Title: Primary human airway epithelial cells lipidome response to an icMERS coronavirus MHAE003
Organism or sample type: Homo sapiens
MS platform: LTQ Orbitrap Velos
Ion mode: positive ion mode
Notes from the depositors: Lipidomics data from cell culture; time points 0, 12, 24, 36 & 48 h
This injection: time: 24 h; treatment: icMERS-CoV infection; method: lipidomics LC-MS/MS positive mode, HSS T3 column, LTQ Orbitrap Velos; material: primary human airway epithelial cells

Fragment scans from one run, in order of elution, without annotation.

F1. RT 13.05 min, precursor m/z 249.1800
strong (>30%): 135.1392 178.2229 192.2327 203.1657 231.9469
medium (5-30%): 151.1620 161.1441 163.1991 189.2426 207.2265

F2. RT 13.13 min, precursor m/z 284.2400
strong (>30%): 267.3102
medium (5-30%): 137.1519 158.0855 196.2443 207.1209 225.2724 239.1993 248.3088 249.2567 267.9739

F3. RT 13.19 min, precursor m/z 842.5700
strong (>30%): 121.0645 133.0856 147.0801 233.1894 234.1927 277.2157 278.2188
medium (5-30%): 90.0629 134.0889 165.0906

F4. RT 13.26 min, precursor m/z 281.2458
strong (>30%): 169.1191 281.2437
medium (5-30%): 123.1165 127.0722 263.2487
weak (<5%): 109.1009 197.0801

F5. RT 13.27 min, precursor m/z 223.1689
strong (>30%): 205.2178
medium (5-30%): 139.0968 147.1679 153.0800 205.9734
weak (<5%): 137.1696 140.0457 164.1348 207.2189

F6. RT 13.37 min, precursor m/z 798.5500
strong (>30%): 133.0855 233.1893 277.2155 278.2187
medium (5-30%): 121.0644 134.0888 147.0800 177.1116 234.1926 279.2217

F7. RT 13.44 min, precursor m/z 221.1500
strong (>30%): 149.1629 151.0899 165.1002 177.2056 203.2344
medium (5-30%): 123.1482 163.1651 164.1692 179.1555 193.2456

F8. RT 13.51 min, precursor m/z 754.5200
strong (>30%): 133.0855 134.0889 233.1890 277.2156 278.2190
medium (5-30%): 90.0629 121.0645 177.1113 234.1929 279.2220

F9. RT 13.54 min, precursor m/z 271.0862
strong (>30%): 225.1818 229.1671
medium (5-30%): 128.1648 149.0171 153.1584 156.9156 197.2425 211.2679 213.2310 236.2207

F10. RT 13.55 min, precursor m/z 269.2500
strong (>30%): 127.1339 251.2984
medium (5-30%): 137.1658 147.1336 151.1841 155.2007 165.2069 223.2618
weak (<5%): 111.1377 135.1810

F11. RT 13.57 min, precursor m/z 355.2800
strong (>30%): 233.1727 337.3722
medium (5-30%): 149.1029 151.1956 189.1827 233.8606 249.3080 267.2789 299.2284 319.3711

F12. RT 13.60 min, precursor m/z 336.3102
strong (>30%): 319.3983
medium (5-30%): 300.3132 318.3948
weak (<5%): 290.3069 304.3357

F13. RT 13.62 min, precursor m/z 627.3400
strong (>30%): 489.4857 515.5167 609.6927
medium (5-30%): 472.5461 473.5153 487.5965 488.5670 567.5520 582.4162 595.4268

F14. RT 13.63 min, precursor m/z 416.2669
strong (>30%): 353.3449 371.3912 397.4153 398.3961 399.3345
medium (5-30%): 313.2440 345.3030 358.4359 370.4292 384.3980

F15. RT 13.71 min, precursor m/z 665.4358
strong (>30%): 563.5975 647.6913
medium (5-30%): 564.3778 581.6430

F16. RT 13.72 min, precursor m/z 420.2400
strong (>30%): 121.0280 195.1374
medium (5-30%): 133.0855 135.0801 136.0833 193.1579 219.1373 357.1684 385.3071 402.3364

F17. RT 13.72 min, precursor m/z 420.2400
strong (>30%): 403.3711
medium (5-30%): 402.6511
weak (<5%): 357.3496 401.7289

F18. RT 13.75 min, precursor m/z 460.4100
strong (>30%): 348.4283 404.3512
medium (5-30%): 140.1569 321.3846 380.4438 403.2771 415.4863 442.5318 443.4299
weak (<5%): 397.3355

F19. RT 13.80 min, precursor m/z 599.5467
strong (>30%): 487.6508
medium (5-30%): 486.6800
weak (<5%): 140.1420 488.5724

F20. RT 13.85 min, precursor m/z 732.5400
strong (>30%): 715.7634
medium (5-30%): 227.2779 714.8635 724.1252
weak (<5%): 547.5259 671.5922 680.2810 716.4491

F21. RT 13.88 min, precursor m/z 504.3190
strong (>30%): 441.3544 448.3288 459.4865 486.5169 487.4205
medium (5-30%): 392.3480 427.2585 446.5214 447.4112 469.5305

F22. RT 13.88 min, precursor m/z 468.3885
strong (>30%): 133.0854 184.0727
medium (5-30%): 177.1114 257.2466 283.1738 451.3607
weak (<5%): 97.1011 117.0906 195.1222 239.1478

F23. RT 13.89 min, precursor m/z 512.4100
strong (>30%): 133.0856 177.1117
medium (5-30%): 117.0908 221.1376 227.2001 257.2469 283.1745 301.2729 327.2007 495.3881

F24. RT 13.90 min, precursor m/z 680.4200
strong (>30%): 671.5479
medium (5-30%): 608.3472 662.7065 663.5673 672.2159
weak (<5%): 332.0223 567.6056 609.2304 627.5924 648.8985

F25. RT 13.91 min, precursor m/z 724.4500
strong (>30%): 715.3462
medium (5-30%): 644.7091 651.9904 652.8799 666.6997 693.9858 706.4695 707.6110 716.3427
weak (<5%): 665.6637

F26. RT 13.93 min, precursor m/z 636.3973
strong (>30%): 524.3412
medium (5-30%): 113.0902 133.0856 136.9724 343.7057 370.2190 482.3438 524.1558 568.3337
weak (<5%): 332.9870

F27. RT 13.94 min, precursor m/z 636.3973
strong (>30%): 524.5384 619.5851 627.7511
medium (5-30%): 522.4946 523.5714 564.1152 578.6848 601.6438 618.6063
weak (<5%): 604.5817

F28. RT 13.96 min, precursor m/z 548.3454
strong (>30%): 423.6559 435.4562 436.4797 475.6502 490.5982 503.5945 530.6029 531.6163
medium (5-30%): 485.5129 488.5740

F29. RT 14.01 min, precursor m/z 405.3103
strong (>30%): 169.2123 387.4411
medium (5-30%): 171.1918 187.1707 292.3650 388.4195
weak (<5%): 187.8687 277.3240 331.3877 348.3607

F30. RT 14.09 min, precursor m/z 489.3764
strong (>30%): 377.4109
medium (5-30%): 335.3724 378.0288 433.3076 471.4245 472.4296 474.5669
weak (<5%): 417.4986

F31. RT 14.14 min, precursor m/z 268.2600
strong (>30%): 184.1137 223.1806
medium (5-30%): 126.9895 139.9372 149.1813 153.0532 199.0630 213.0294 225.2738 237.2975

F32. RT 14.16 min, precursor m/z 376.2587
strong (>30%): 196.2115 293.3498 320.3776 334.3821 359.3956
medium (5-30%): 177.1276 292.2969 294.1760 300.6877 316.2755

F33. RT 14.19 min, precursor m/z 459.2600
strong (>30%): 403.2023
medium (5-30%): 347.1399 459.2646

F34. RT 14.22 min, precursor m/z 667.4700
strong (>30%): 133.0856 134.0887 227.1999 278.2187
medium (5-30%): 90.0631 121.0645 228.2027 234.1929 277.2151 279.2210

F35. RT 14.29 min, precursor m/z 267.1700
strong (>30%): 211.1492
medium (5-30%): 99.0437 155.1138 211.8488

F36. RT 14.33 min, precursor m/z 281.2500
strong (>30%): 263.2932
medium (5-30%): 123.0857 197.2007 205.2177 206.1766 207.1682 225.2791 245.3045 253.2182 264.2648

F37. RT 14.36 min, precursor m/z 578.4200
strong (>30%): 133.0856 134.0887 277.2148 278.2183 279.2209
medium (5-30%): 121.0639 165.0903 166.0939 233.1888 234.1926

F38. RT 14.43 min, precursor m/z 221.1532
strong (>30%): 109.1099 121.0627 123.1580 151.1377 163.1075 179.1936
medium (5-30%): 111.1027 125.0924 193.2416 204.0457

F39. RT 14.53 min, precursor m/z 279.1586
strong (>30%): 205.0917
medium (5-30%): 149.0676

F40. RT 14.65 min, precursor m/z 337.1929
strong (>30%): 281.2555 309.2611 319.3458
medium (5-30%): 125.1542 177.2047 179.1980 191.2280 263.3176
weak (<5%): 195.2144 223.2805

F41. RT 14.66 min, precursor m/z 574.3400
strong (>30%): 461.5326 462.4752 542.5624 555.8126 556.5697 557.5006
medium (5-30%): 473.5081 513.8736 515.5306 516.4782

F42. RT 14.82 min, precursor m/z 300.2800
strong (>30%): 140.1429 300.2760
medium (5-30%): 263.7322
weak (<5%): 264.2345 291.7648

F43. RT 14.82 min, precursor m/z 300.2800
strong (>30%): 140.1630 263.9592
medium (5-30%): 141.1783 265.1270 291.9758

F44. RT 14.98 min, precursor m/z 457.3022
strong (>30%): 399.4014
medium (5-30%): 438.5300
weak (<5%): 397.4740 440.5213

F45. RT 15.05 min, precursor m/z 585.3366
strong (>30%): 216.2129 371.3556
medium (5-30%): 216.9189 298.3074 372.0255 453.4410 538.5952 567.5733
weak (<5%): 331.3668 416.4339

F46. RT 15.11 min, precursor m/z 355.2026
strong (>30%): 287.1906 299.1913
medium (5-30%): 231.1545 287.8513 337.3609
weak (<5%): 281.3076

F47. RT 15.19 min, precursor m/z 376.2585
strong (>30%): 358.4307
medium (5-30%): 98.1284 293.3515 302.3264 359.3686

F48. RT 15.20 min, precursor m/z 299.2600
strong (>30%): 149.0593 199.0724
medium (5-30%): 101.0958 143.0099 215.1063 243.1373 270.2778 271.2051 271.2818 281.1904

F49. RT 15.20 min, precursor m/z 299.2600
strong (>30%): 199.1413
medium (5-30%): 243.1731 281.3152 282.3216
weak (<5%): 149.1495 215.2693 257.2479

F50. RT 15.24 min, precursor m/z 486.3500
strong (>30%): 399.3972
medium (5-30%): 116.1214 198.2000 333.4100 374.4272 438.4867 441.5127 467.5696 468.4785 469.4698

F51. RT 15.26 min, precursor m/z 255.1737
strong (>30%): 195.2328
medium (5-30%): 195.8517
weak (<5%): 123.0860 153.1539 185.1235

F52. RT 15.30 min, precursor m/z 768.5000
strong (>30%): 103.0388
medium (5-30%): 104.0421 121.0643 147.0649 165.0905 233.1894 234.1925 277.2156 278.2189 279.2223

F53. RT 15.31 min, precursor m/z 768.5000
strong (>30%): 235.2249 277.3215 278.3140 750.7086 751.7113
medium (5-30%): 236.1997 279.2560 321.3657 322.3618 638.5710

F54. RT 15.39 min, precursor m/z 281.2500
strong (>30%): 97.1312 123.1078 125.0450 137.1380 145.1551 151.1337 169.1754 175.1840 207.2186 225.2734

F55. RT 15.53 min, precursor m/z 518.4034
strong (>30%): 389.4562 444.5290 500.5621
medium (5-30%): 156.1685 365.3238 406.4754 462.5502 473.5451 501.4859 503.5995

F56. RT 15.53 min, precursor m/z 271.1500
strong (>30%): 121.0645 165.0905
medium (5-30%): 93.0697 133.0856 147.0800 209.1166 271.1490

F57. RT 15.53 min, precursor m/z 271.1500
strong (>30%): 165.1841 177.1744 209.2213
medium (5-30%): 89.1144 121.1270 133.0697 183.1632 253.2997

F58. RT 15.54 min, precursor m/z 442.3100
strong (>30%): 379.4294 397.4042 424.4538 425.5195
medium (5-30%): 355.3713 383.4528 384.3780 385.3296 386.3026 423.6814

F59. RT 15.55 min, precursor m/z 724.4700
strong (>30%): 103.0387
medium (5-30%): 104.0420 121.0644 133.0855 147.0647 165.0905 233.1893 234.1926 277.2155 278.2187

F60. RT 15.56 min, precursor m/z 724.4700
strong (>30%): 235.1916 277.3129 278.2738 706.6396
medium (5-30%): 236.1899 279.2218 321.3285 322.3302 594.4995 707.6156

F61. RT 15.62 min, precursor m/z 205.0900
strong (>30%): 123.1226 187.1869
medium (5-30%): 145.0749 147.1925 149.8275 164.0910 188.1105
weak (<5%): 129.8395

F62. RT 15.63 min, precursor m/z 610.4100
strong (>30%): 593.5461
medium (5-30%): 355.2375 594.1979

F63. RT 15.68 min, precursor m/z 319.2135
strong (>30%): 197.1843 263.1822 301.3123
medium (5-30%): 123.1109 135.1345 137.1422 149.1351 179.1152 191.2166 207.1350

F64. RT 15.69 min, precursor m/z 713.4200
strong (>30%): 216.2164 298.2774 499.4854
medium (5-30%): 298.9147 416.3610 581.5418 695.8521 704.4324
weak (<5%): 159.0816 696.6237

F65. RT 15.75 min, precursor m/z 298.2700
strong (>30%): 154.1530 182.9373 196.2148 210.1364 227.2748 247.0296 253.3201 254.1392 271.2749

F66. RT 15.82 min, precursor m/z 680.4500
strong (>30%): 103.0387
medium (5-30%): 104.0420 121.0643 147.0646 165.0904 233.1892 234.1925 277.2155 278.2185 577.3473

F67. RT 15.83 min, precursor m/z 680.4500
strong (>30%): 235.1822 277.3036 278.3051 550.4637 662.6007 663.5986
medium (5-30%): 236.1547 279.2318 321.3175 322.3095

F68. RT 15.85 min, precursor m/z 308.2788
strong (>30%): 123.1523 137.9067 154.1717 200.7606 207.2525 225.2770 252.2809
medium (5-30%): 152.1513 210.2425 263.2370

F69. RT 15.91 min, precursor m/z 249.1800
strong (>30%): 231.2606
medium (5-30%): 109.1407 132.1709 135.1346 137.1702 149.1287 151.1392 175.1588 179.2272 203.2549

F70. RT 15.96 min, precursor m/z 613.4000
strong (>30%): 298.3094 357.1909 358.2068 399.4051 486.5793 501.5500 595.6145 596.5271
medium (5-30%): 481.5211 555.5005

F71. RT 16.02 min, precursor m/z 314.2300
strong (>30%): 296.2936
medium (5-30%): 149.0592 150.0625 165.1631 271.2797
weak (<5%): 95.0856 109.1010 123.1172 192.1106 300.2589

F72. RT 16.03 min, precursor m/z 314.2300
strong (>30%): 297.3162
medium (5-30%): 165.2014 258.2698
weak (<5%): 149.1108 150.1900 184.1352 192.1981 278.0132

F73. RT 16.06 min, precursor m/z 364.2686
strong (>30%): 319.2876 346.4220
medium (5-30%): 263.2067 345.3962 347.4280
weak (<5%): 207.2411 252.2602 308.3496 320.2280

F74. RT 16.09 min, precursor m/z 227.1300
strong (>30%): 133.1623 165.1255
medium (5-30%): 89.0939 121.1304 139.1587 183.1726
weak (<5%): 147.1896 181.2331

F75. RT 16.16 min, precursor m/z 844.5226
strong (>30%): 227.2414 827.7203
medium (5-30%): 227.9133 487.4488 531.6042 659.8491
weak (<5%): 235.1767 359.3637 731.8075 745.1462

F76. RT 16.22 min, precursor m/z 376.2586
strong (>30%): 358.4380
medium (5-30%): 320.3100 330.3972 359.4100
weak (<5%): 251.3130 263.3225 291.3130 317.3698 345.4133

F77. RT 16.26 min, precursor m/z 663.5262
strong (>30%): 524.6408 551.6213 607.5809 631.7480
medium (5-30%): 542.7313 550.6786 558.7165 588.7178 616.7742 645.7359

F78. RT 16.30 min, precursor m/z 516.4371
strong (>30%): 377.4260 404.4893 471.5001
medium (5-30%): 140.1025 359.3459 457.4282 498.5068 499.4963
weak (<5%): 453.3658 508.0502

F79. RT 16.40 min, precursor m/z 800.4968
strong (>30%): 783.6573
medium (5-30%): 487.5274 531.5714 687.8060 688.8118 701.2747 792.0023
weak (<5%): 381.4408 557.4624 782.1541

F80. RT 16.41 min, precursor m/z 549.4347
strong (>30%): 283.1870 395.3117 437.3095 549.4347
medium (5-30%): 365.2648
weak (<5%): 140.1066 477.3898

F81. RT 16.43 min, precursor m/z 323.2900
strong (>30%): 123.0811 149.1229 239.0764 267.3072
medium (5-30%): 141.1404 197.2364 203.1851 295.3517

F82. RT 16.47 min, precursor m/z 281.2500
strong (>30%): 149.1516 151.1694 163.2103 175.1560 207.2253 211.2300 221.2819 262.7650
medium (5-30%): 135.1373 206.2539

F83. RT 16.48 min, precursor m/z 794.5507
strong (>30%): 563.3684 647.4263
medium (5-30%): 479.3119 497.3215 507.3057 581.3793
weak (<5%): 629.4158 665.4357

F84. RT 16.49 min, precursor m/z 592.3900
strong (>30%): 103.0388
medium (5-30%): 104.0422 105.0429 121.0645 165.0907 233.1901 234.1926 277.2158 278.2184 279.2224

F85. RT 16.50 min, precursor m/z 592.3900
strong (>30%): 235.2032 278.3108 461.3942 462.3795 463.3973 574.5680 575.5289
medium (5-30%): 277.3056 279.2858 322.3582

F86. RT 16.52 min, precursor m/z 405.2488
strong (>30%): 303.1811 375.2508
medium (5-30%): 291.1936 321.1914
weak (<5%): 219.1235

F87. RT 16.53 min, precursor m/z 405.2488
strong (>30%): 303.3077 375.3699
medium (5-30%): 303.9958 376.0785

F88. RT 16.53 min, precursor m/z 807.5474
strong (>30%): 563.3686 647.4266
medium (5-30%): 581.3793 665.4368 731.4832 749.4948
weak (<5%): 591.3632 629.4159 675.4209

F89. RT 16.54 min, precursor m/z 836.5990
strong (>30%): 563.3681 647.4263
medium (5-30%): 581.3821 665.4365 731.4824 749.4939
weak (<5%): 591.3616

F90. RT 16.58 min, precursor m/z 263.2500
strong (>30%): 149.1852 151.1938 175.1694 175.7904 193.2371 246.1787
medium (5-30%): 137.1816 139.1540 219.2102 227.2761

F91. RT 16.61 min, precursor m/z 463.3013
strong (>30%): 370.8128 405.3747 445.4855 446.2880
medium (5-30%): 403.4176 406.3250 407.4046 417.4938 444.4318 454.8634

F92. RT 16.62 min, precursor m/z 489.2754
strong (>30%): 359.1397 415.2018
medium (5-30%): 283.1086 303.0770 311.1630 377.1505 433.2102 471.2645
weak (<5%): 149.0594 376.2438

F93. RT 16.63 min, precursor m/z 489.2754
strong (>30%): 471.4376
medium (5-30%): 415.3210 433.3327
weak (<5%): 311.2816 470.7605 472.3637

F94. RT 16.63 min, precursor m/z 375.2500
strong (>30%): 291.1934 375.2502
medium (5-30%): 207.1361 274.1669 318.1807
weak (<5%): 234.1230 255.2311 259.1437 332.2325

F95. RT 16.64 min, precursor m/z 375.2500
strong (>30%): 259.2867 318.3785
medium (5-30%): 217.1446 259.9713 301.3526 319.3103 329.3883 358.3942
weak (<5%): 135.0854 347.4048

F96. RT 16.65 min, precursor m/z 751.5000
strong (>30%): 648.7119 649.6497 733.7457
medium (5-30%): 647.7148 650.3481 732.7869

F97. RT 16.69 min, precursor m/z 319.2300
strong (>30%): 135.1736 191.2026 197.2125 217.2597
medium (5-30%): 137.1299 149.1244 179.2122 197.9161 263.3080 300.7523

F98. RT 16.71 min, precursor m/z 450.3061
strong (>30%): 405.3623
medium (5-30%): 432.5098 433.4786
weak (<5%): 387.3899 390.4351 392.4712 406.2167

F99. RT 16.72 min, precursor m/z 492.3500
strong (>30%): 363.2729 364.2763 418.2210
medium (5-30%): 138.0490 140.1427 362.1581 379.2682 380.2749 417.2172 474.2835

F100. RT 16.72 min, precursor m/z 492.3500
strong (>30%): 363.4026 364.3534 405.3558 474.4320
medium (5-30%): 379.3441 380.3593 418.3583 436.3467 473.5059
weak (<5%): 417.3456

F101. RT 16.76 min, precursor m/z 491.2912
strong (>30%): 473.4519
medium (5-30%): 363.4099 417.3629 435.3430
weak (<5%): 419.3585 474.3548

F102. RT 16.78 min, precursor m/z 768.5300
strong (>30%): 649.6768 751.7327
medium (5-30%): 647.6930 648.6776 750.1530 750.9355 760.2527
weak (<5%): 650.5345 656.7911 683.4084

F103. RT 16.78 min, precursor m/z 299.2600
strong (>30%): 126.1582 169.1952 172.1461 191.2213 229.2254 231.7415 238.2945 256.7819 272.2773 283.2546

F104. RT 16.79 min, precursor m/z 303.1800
strong (>30%): 190.8148 246.9501
medium (5-30%): 219.1894 257.2880 285.2975
weak (<5%): 220.1875 233.2131

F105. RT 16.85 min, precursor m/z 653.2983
strong (>30%): 597.4391
medium (5-30%): 541.3772 579.4406 598.2120 635.5539

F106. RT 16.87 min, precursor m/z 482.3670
strong (>30%): 465.5479
medium (5-30%): 464.7225 466.2297

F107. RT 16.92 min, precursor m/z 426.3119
strong (>30%): 88.1147 407.4776 408.4432 409.4666
medium (5-30%): 260.2958 339.2950 363.3754 366.3948 368.4336 381.3705

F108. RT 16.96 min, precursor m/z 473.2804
strong (>30%): 219.2245 417.3401
medium (5-30%): 343.2459 454.5056 455.4842 456.4532
weak (<5%): 344.3001 413.4948 418.2241 437.4570

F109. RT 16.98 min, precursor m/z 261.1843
strong (>30%): 135.1022 149.1116 163.1269 177.1327 191.2307 205.2189 243.2411
medium (5-30%): 139.0954 201.1580 217.2782

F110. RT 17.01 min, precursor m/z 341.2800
strong (>30%): 138.0993 183.1827 285.2549
medium (5-30%): 82.1184 214.2591 281.2803 284.3049 323.3550
weak (<5%): 155.1965 183.9298

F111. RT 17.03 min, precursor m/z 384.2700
strong (>30%): 283.1447 339.2071
medium (5-30%): 103.0751 262.1507 366.3703
weak (<5%): 149.0595 261.1471

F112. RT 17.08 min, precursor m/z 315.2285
strong (>30%): 245.1960 297.3430
medium (5-30%): 149.0775 151.1802 203.1652 259.2245 269.1722 271.1345 273.3057 287.3236

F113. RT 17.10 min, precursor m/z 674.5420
strong (>30%): 562.6403
medium (5-30%): 476.5711 561.7062 588.7273 656.8126
weak (<5%): 563.6653

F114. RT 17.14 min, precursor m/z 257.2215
strong (>30%): 144.1314 170.1490
medium (5-30%): 112.1449 153.1802 154.1552 155.1604 170.8220 187.1651 201.2554
weak (<5%): 96.1284

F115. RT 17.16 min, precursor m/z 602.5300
strong (>30%): 140.1128 491.3041 584.7148 585.6650 593.8703
medium (5-30%): 462.7014 464.5400 474.5760 544.6684 570.6610

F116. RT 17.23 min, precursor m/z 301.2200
strong (>30%): 201.2449 283.3435
medium (5-30%): 149.1624 173.1244 189.1323 231.2705 243.3060 264.1880 292.2778
weak (<5%): 161.1924

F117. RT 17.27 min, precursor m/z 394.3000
strong (>30%): 205.2212 377.4264
weak (<5%): 206.1116 338.3739

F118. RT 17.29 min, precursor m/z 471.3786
strong (>30%): 453.5445
medium (5-30%): 387.4393 408.4809 411.4250 413.5070 414.6746 435.5069 439.5276 452.5217 454.5153
